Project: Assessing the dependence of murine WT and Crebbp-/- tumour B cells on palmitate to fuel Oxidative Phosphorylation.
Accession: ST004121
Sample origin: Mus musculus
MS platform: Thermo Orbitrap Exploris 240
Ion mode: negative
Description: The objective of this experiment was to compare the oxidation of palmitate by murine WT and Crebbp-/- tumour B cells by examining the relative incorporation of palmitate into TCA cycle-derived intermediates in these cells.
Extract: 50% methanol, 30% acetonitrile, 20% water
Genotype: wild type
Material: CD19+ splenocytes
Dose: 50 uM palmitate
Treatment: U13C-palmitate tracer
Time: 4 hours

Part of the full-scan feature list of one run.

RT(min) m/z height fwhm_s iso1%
8.53 227.980 4.7e4 15 -
8.54 334.126 2.6e5 9 12
8.54 117.929 1.4e5 5 -
8.54 383.973 1.2e5 14 25
8.54 194.005 1.2e5 14 -
8.54 367.107 6.4e4 9 -
8.54 196.011 5.2e4 9 -
8.54 190.998 3.7e4 17 -
8.56 365.100 1.4e5 11 33
8.56 385.979 5.5e4 14 -
8.56 130.023 4.8e4 15 -
8.56 368.110 4.7e4 11 -
8.56 309.006 4.0e4 14 -
8.57 305.995 1.6e5 24 32
8.57 308.002 6.8e4 14 -
8.57 343.056 4.9e4 11 -
8.61 259.976 4.4e4 12 -
8.62 76.970 4.3e5 141 -
8.62 80.917 4.2e4 33 -
8.62 364.985 4.1e4 27 -
8.64 154.947 5.1e5 6 -
8.64 96.977 1.5e5 97 -
8.64 235.954 1.4e5 27 -
8.64 335.902 4.1e4 23 -
8.65 276.932 1.3e5 28 -
8.65 171.006 6.9e4 9 -
8.67 117.929 2.2e5 6 -
8.67 198.954 9.7e4 33 -
8.67 290.029 6.7e4 25 -
8.67 470.009 4.3e4 25 -
8.68 355.098 7.7e4 25 -
8.68 328.925 5.8e4 27 -
8.68 286.912 5.8e4 23 -
8.68 262.907 5.5e4 25 -
8.70 232.925 6.3e5 23 -
8.70 166.015 4.2e5 9 9
8.70 95.980 2.2e5 97 -
8.70 122.025 1.8e5 10 -
8.70 558.064 1.5e5 9 18
8.70 312.011 8.8e4 24 -
8.70 155.947 7.0e4 24 -
8.70 134.973 3.8e4 25 -
8.71 154.947 6.1e5 19 -
8.71 174.955 2.4e5 24 -
8.71 292.891 1.1e5 21 -
8.71 233.924 1.0e5 22 -
8.71 80.012 4.3e4 38 -
8.71 371.966 4.0e4 21 -
8.73 208.935 1.4e5 25 -
8.73 336.898 1.2e5 27 -
8.73 272.019 9.0e4 25 -
8.73 194.940 7.8e4 25 -
8.73 240.022 7.7e4 15 -
8.73 311.902 4.3e4 17 -
8.75 173.957 3.4e5 25 19
8.75 206.047 3.4e5 26 -
8.75 310.902 1.5e5 22 -
8.75 100.986 1.5e5 34 -
8.75 313.931 1.2e5 25 -
8.75 250.037 1.1e5 25 -
8.75 234.921 7.8e4 24 -
8.75 162.960 7.7e4 25 -
8.75 229.083 7.5e4 9 -
8.75 258.921 7.3e4 27 -
8.75 266.038 6.5e4 26 -
8.75 118.051 5.7e4 31 -
8.75 345.010 5.7e4 9 -
8.75 210.932 5.6e4 26 -
8.75 220.936 4.0e4 28 -
8.75 421.168 3.8e4 26 -
8.75 193.014 3.6e4 41 -
8.75 167.054 3.6e4 23 -
8.75 429.058 3.6e4 8 -
8.76 323.029 4.5e5 9 20
8.76 377.142 1.4e5 28 15
8.76 298.914 7.6e4 24 -
8.76 580.258 5.4e4 40 -
8.76 358.880 3.7e4 25 -
8.78 188.939 5.9e4 25 -
8.78 228.932 5.8e4 23 -
8.78 164.035 4.3e4 37 -
8.79 366.035 3.8e4 27 -
8.81 222.915 1.2e5 25 -
8.81 122.968 8.8e4 26 -
8.81 258.038 4.8e4 7 -
8.81 166.957 3.7e4 24 -
8.83 156.943 1.3e5 26 -
8.83 406.902 8.9e4 25 -
8.83 450.104 4.9e4 10 -
8.83 204.913 4.1e4 25 -
8.83 294.974 3.7e4 7 -
8.83 120.012 3.7e4 13 -
8.84 147.030 6.1e5 48 9
8.84 608.081 5.3e5 8 27
8.84 628.056 1.5e5 8 31
8.84 630.063 1.0e5 8 37
8.84 302.533 8.5e4 7 -
8.84 151.043 5.1e4 7 -
8.84 150.040 4.9e4 7 -
8.84 181.014 4.8e4 51 -
8.84 472.086 4.5e4 11 -
8.84 650.038 4.0e4 8 -
8.84 839.144 3.9e4 7 -
8.84 170.102 3.8e4 34 -
8.84 288.058 3.7e4 25 -
8.86 90.971 3.6e5 39 -
8.86 343.063 1.6e5 24 -
8.86 260.999 1.5e5 9 -
8.86 241.012 1.0e5 8 -
8.86 300.991 4.2e4 10 -
8.89 192.911 2.8e5 4 -
8.89 273.883 2.5e5 4 -
8.89 350.860 2.1e5 4 -
8.89 196.903 1.4e5 5 -
8.89 370.869 6.9e4 5 -
8.90 261.016 5.3e4 7 -
8.92 239.034 4.3e5 8 11
8.92 469.986 1.2e5 8 -
8.92 431.039 9.3e4 21 -
8.92 411.090 7.6e4 27 -
8.92 297.153 3.7e4 21 -
8.94 448.004 5.0e5 8 11
8.94 463.969 8.3e4 8 -
8.94 193.035 5.4e4 17 -
8.94 124.007 4.9e4 26 -
8.94 503.961 4.8e4 10 -
8.94 312.972 4.6e4 30 -
8.94 525.981 4.3e4 6 -
8.94 466.002 4.0e4 14 -
8.94 681.075 3.8e4 7 -
8.95 140.012 2.0e5 4 -
8.95 637.110 1.4e5 8 -
8.95 659.092 1.1e5 7 23
8.95 134.047 6.4e4 33 -
8.95 240.023 6.0e4 12 -
8.97 503.999 1.4e5 11 -
8.97 78.919 3.6e4 40 -
8.98 145.014 7.1e5 7 -
8.98 147.021 3.0e5 7 -
8.98 146.018 1.6e5 7 -
8.98 148.024 1.4e5 8 -
8.98 149.028 1.0e5 7 -
8.98 102.028 9.6e4 9 -
8.98 103.031 7.4e4 7 -
8.98 150.031 3.7e4 7 -
9.00 117.929 2.5e5 8 -
9.00 589.023 1.6e5 7 -
9.00 114.934 1.1e5 7 -
9.00 123.946 1.0e5 7 -
9.00 351.037 4.9e4 7 -
9.00 267.958 4.7e4 7 -
9.00 301.934 4.3e4 7 -
9.01 201.986 1.5e5 7 -
9.01 329.055 1.5e5 8 -
9.01 235.962 1.0e5 8 -
9.01 567.041 8.7e4 7 -
9.01 342.057 6.0e4 7 -
9.01 253.050 5.7e4 7 -
9.01 611.005 5.1e4 6 -
9.01 347.040 5.0e4 8 -
9.01 239.971 4.3e4 7 -
9.01 321.963 3.8e4 7 -
9.03 194.997 2.4e5 241 -
9.03 320.075 2.1e5 6 -
9.03 361.007 1.8e5 7 -
9.03 514.101 1.4e5 7 -
9.03 708.060 8.5e4 6 -
9.03 730.043 6.4e4 7 -
9.03 103.004 5.9e4 18 -
9.03 373.081 5.4e4 7 -
9.03 223.994 5.2e4 7 -
9.03 346.977 5.0e4 6 -
9.03 349.161 4.7e4 6 -
9.03 360.011 4.4e4 6 -
9.03 263.942 4.1e4 6 -
9.03 215.033 3.9e4 4 -
9.04 295.966 6.9e5 7 -
9.04 444.032 5.7e5 5 5
9.04 161.994 2.2e5 7 -
9.04 585.051 2.0e5 5 -
9.04 466.014 1.6e5 6 -
9.04 492.119 1.6e5 6 -
9.04 459.997 1.3e5 6 -
9.04 607.033 1.2e5 4 -
9.04 726.071 9.7e4 4 -
9.04 324.995 9.3e4 7 -
9.04 355.933 8.2e4 6 -
9.04 655.120 8.0e4 5 -
9.04 748.053 7.9e4 4 -
9.04 340.960 7.5e4 7 -
9.04 296.966 6.8e4 6 -
9.04 380.990 6.4e4 7 -
9.04 774.157 6.1e4 4 -
9.04 318.987 6.1e4 6 -
9.04 601.015 5.8e4 5 -
9.04 180.004 5.3e4 7 -
9.04 849.080 4.6e4 4 -
9.04 297.963 4.6e4 6 -
9.04 622.997 4.6e4 4 -
9.04 241.960 4.4e4 6 -
9.04 536.083 4.3e4 6 -
9.06 340.998 3.7e5 5 -
9.06 422.050 1.9e5 5 -
9.06 704.088 1.5e5 5 -
9.06 318.978 1.5e5 6 -
9.06 391.954 1.4e5 7 -
9.06 563.069 1.4e5 5 -
9.06 195.969 1.3e5 8 -
9.06 373.944 1.2e5 6 -
9.06 313.977 1.2e5 7 -
9.06 633.138 1.1e5 5 -
9.06 481.979 7.8e4 7 -
9.06 464.006 6.4e4 5 -
9.06 399.940 5.4e4 7 -
9.06 218.989 5.1e4 6 -
9.06 796.139 4.9e4 4 -
9.06 177.040 4.7e4 12 -
9.08 239.937 1.4e5 3 -
9.09 259.971 4.3e5 4 -
9.09 297.955 3.8e5 4 -
9.09 400.990 3.2e5 3 -
9.09 234.914 3.2e5 6 -
9.09 135.030 2.5e5 6 -
9.09 219.978 1.7e5 7 -
9.09 379.008 1.6e5 3 -
9.09 333.059 1.5e5 4 -
9.09 542.009 1.2e5 4 -
9.09 661.046 1.2e5 4 -
9.09 449.077 1.0e5 4 -
9.09 275.936 8.2e4 6 -
9.09 420.964 7.3e4 5 -
9.09 590.096 5.2e4 4 -
9.09 204.051 4.5e4 5 -
9.11 357.947 3.1e5 4 -
9.11 335.966 2.8e5 5 -
9.11 314.880 2.3e5 3 -
9.12 197.895 5.3e5 4 -
9.12 672.939 2.9e5 4 -
9.12 523.999 2.8e5 8 14
9.12 178.884 2.7e5 5 -
9.12 555.865 2.3e5 4 -
9.12 651.878 1.9e5 3 -
9.12 653.842 1.6e5 4 -
9.12 553.901 1.3e5 4 -
9.12 165.058 1.1e5 42 -
9.12 532.841 4.6e4 6 -
9.14 629.896 7.3e5 5 -
9.14 91.022 5.1e5 161 -
9.14 158.925 5.0e5 3 -
9.14 727.873 5.0e5 5 -
9.14 433.942 4.7e5 6 -
9.14 749.856 1.3e5 4 -
9.14 210.992 1.1e5 503 -
9.14 621.976 1.1e5 10 -
9.14 719.953 6.2e4 4 -
9.14 87.020 5.3e4 38 -
9.14 211.009 4.9e4 41 -
9.15 196.951 6.1e5 4 -
9.15 73.030 5.3e5 27 -
9.15 194.939 2.6e5 8 -
9.15 825.850 2.1e5 4 -
9.15 755.341 1.6e5 6 -
9.15 176.930 1.2e5 7 -
9.15 816.301 1.0e5 4 -
9.15 96.960 1.0e5 6 -
9.15 853.317 7.4e4 4 -
9.15 412.869 4.9e4 4 -
9.17 804.329 1.9e5 7 -
9.17 793.799 1.2e5 16 -
9.17 588.858 1.2e5 12 -
9.17 495.867 7.8e4 18 -
9.17 767.314 7.6e4 4 -
9.17 176.944 7.2e4 12 -
9.17 226.929 7.2e4 9 -
9.17 397.890 6.4e4 19 -
9.17 140.977 6.2e4 11 -
9.17 203.087 5.1e4 8 -
9.17 815.321 4.7e4 4 -
9.18 174.947 6.8e5 14 -
9.18 742.333 4.9e5 8 -
9.18 889.298 2.0e5 8 -
9.18 490.881 1.7e5 15 -
9.18 134.943 6.8e4 9 -
9.18 300.026 6.7e4 19 -
9.18 744.811 6.5e4 15 -
9.20 880.785 4.0e5 9 -
9.20 831.797 1.3e5 6 -
9.20 73.231 9.3e4 12 -
9.20 891.776 6.2e4 8 -
9.20 202.932 5.2e4 10 -
9.20 254.909 4.7e4 9 -
9.21 840.310 5.7e5 9 20
9.21 496.863 2.6e5 18 -
9.21 398.886 2.6e5 18 -
9.21 612.801 1.2e5 8 -
9.21 132.946 1.0e5 11 -
9.21 226.931 9.2e4 14 -
9.21 784.812 7.4e4 12 -
9.21 803.294 6.9e4 9 -
9.21 299.044 5.1e4 16 -
9.21 235.170 5.0e4 30 -
9.21 97.726 4.3e4 11 -
9.21 140.072 4.1e4 7 -
9.23 392.904 2.2e5 18 -
9.23 176.940 2.2e5 13 -
9.23 74.025 2.0e5 46 -
9.23 732.723 1.4e5 14 -
9.23 693.345 1.3e5 7 -
9.23 743.335 1.1e5 6 -
9.23 194.956 9.1e4 10 -
9.23 686.835 7.6e4 11 -
9.23 165.021 7.2e4 7 -
9.23 224.028 5.2e4 73 -
9.23 76.093 5.2e4 12 -
9.23 594.840 4.8e4 11 -
9.23 890.300 4.7e4 6 -
9.24 514.827 2.1e5 22 -
9.24 194.954 1.5e5 12 -
9.24 634.745 1.4e5 11 -
9.24 790.375 1.3e5 10 -
9.24 852.282 8.0e4 11 -
9.24 322.045 6.7e4 10 -
9.24 280.848 6.3e4 11 -
9.24 391.905 5.3e4 18 -
9.24 154.051 4.3e4 52 -
9.26 316.869 2.5e5 15 -
9.26 298.858 2.3e5 19 -
9.26 806.753 2.1e5 19 -
9.26 310.053 4.7e4 18 -
9.26 125.024 4.5e4 12 -
9.26 328.983 3.9e4 83 -
9.26 414.839 3.8e4 15 -
9.28 135.021 4.9e5 3 -
9.28 140.035 4.4e4 63 -
9.29 136.024 4.8e5 4 -
9.29 611.800 1.5e5 21 -
9.29 165.058 1.1e5 10 -
9.29 714.797 5.4e4 15 -
9.29 126.056 4.7e4 52 -
9.29 166.016 4.2e4 29 -
9.31 96.976 6.2e4 13 -
9.31 342.998 3.9e4 24 -
9.32 842.787 9.2e4 16 -
9.32 756.783 5.8e4 12 -
9.32 232.998 4.7e4 10 -
9.32 226.007 3.8e4 91 -
9.34 96.972 3.5e5 4 -
9.34 137.028 3.1e5 9 -
9.34 74.025 1.4e5 4 -
9.34 708.776 1.2e5 20 -
9.34 230.991 9.5e4 6 -
9.34 116.007 8.9e4 7 -
9.34 839.363 6.9e4 15 -
9.34 269.212 5.6e4 35 -
9.34 636.796 4.2e4 19 -
9.34 727.752 4.0e4 7 -
9.34 163.015 3.7e4 55 -
9.35 184.961 1.4e5 505 -
9.35 722.777 1.3e5 24 -
9.35 117.010 1.3e5 7 -
9.35 741.387 5.3e4 17 -
9.35 404.053 4.2e4 8 -
9.35 629.774 4.1e4 8 -
9.35 126.020 4.1e4 10 -
9.37 608.836 5.1e5 24 -
9.37 706.813 3.2e5 20 -
9.37 624.800 3.2e5 31 -
9.37 445.053 3.2e5 8 17
9.37 804.790 2.1e5 18 -
9.37 612.804 1.1e5 17 -
9.37 797.942 8.6e4 24 -
9.37 118.014 7.9e4 6 -
9.37 176.932 7.8e4 6 -
9.37 505.015 6.1e4 25 -
9.37 526.834 5.9e4 19 -
9.37 854.760 4.9e4 14 -
9.37 297.244 3.8e4 20 -
9.37 775.757 3.8e4 22 -
9.38 115.004 4.1e5 18 -
9.38 652.756 1.8e5 23 -
9.38 629.135 9.6e4 7 -
9.38 820.755 8.8e4 18 -
9.38 805.772 8.4e4 19 -
9.38 677.780 7.1e4 21 -
9.38 826.772 7.1e4 19 -
9.38 87.020 4.9e4 347 -
9.38 512.863 4.6e4 19 -
9.38 651.878 4.6e4 19 -
9.40 73.030 5.2e5 6 -
9.40 91.022 4.9e5 5 -
9.40 98.025 4.2e5 337 -
9.40 767.774 6.6e4 15 -
9.40 755.801 5.2e4 12 -
9.40 817.744 4.3e4 15 -
9.40 727.112 3.9e4 6 -
9.41 718.786 8.9e4 15 -
9.41 768.756 6.7e4 14 -
9.41 538.819 5.1e4 20 -
9.41 725.787 4.1e4 6 -
9.41 143.108 3.8e4 60 -
